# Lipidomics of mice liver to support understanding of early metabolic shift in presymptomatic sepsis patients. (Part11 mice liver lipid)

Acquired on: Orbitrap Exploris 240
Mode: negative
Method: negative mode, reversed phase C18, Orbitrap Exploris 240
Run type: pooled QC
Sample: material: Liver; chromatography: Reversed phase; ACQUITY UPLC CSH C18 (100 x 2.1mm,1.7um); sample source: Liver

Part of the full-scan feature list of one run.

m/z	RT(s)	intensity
650.867	1262	6.0e5
514.893	1262	5.8e5
446.905	1262	4.1e5
310.931	1262	3.7e5
730.822	1262	2.6e5
866.797	1262	2.5e5
734.829	1262	2.0e5
1002.771	1262	1.9e5
870.803	1262	1.7e5
950.762	1262	1.4e5
960.783	1262	1.4e5
378.918	1263	7.1e5
934.785	1263	2.9e5
594.855	1263	2.9e5
662.841	1263	2.4e5
666.841	1263	2.2e5
598.854	1263	2.1e5
678.814	1263	1.5e5
882.773	1263	1.5e5
640.842	1263	1.5e5
526.868	1264	2.1e5
928.772	1264	1.9e5
996.760	1264	1.7e5
792.796	1264	1.7e5
628.873	1264	1.5e5
696.861	1264	1.4e5
254.917	1264	3.4e5
322.904	1264	2.9e5
458.880	1264	2.7e5
390.892	1264	2.5e5
656.826	1264	1.8e5
588.837	1265	1.8e5
572.856	1265	1.4e5
724.811	1266	1.5e5
235.926	1269	1.1e6
239.949	1269	6.4e5
225.897	1269	5.4e5
241.946	1269	2.0e5
227.894	1269	1.9e5
249.978	1271	1.3e6
500.784	1271	8.2e5
469.781	1271	4.9e5
660.709	1271	4.3e5
352.853	1271	4.2e5
557.834	1271	3.0e5
205.988	1271	2.8e5
420.841	1271	2.1e5
272.959	1273	1.6e5
215.868	1275	7.3e5
217.866	1275	4.3e5
229.921	1275	3.2e5
231.918	1275	2.3e5
229.874	1275	1.5e5
225.897	1284	1.2e6
215.868	1284	1.1e6
249.978	1284	9.9e5
235.926	1284	9.5e5
239.949	1284	9.2e5
217.865	1284	7.6e5
229.920	1284	4.7e5
227.894	1284	4.0e5
231.918	1284	3.0e5
241.946	1284	2.8e5
229.874	1284	2.3e5
352.853	1284	2.2e5
205.988	1284	1.5e5
249.978	1315	1.8e5
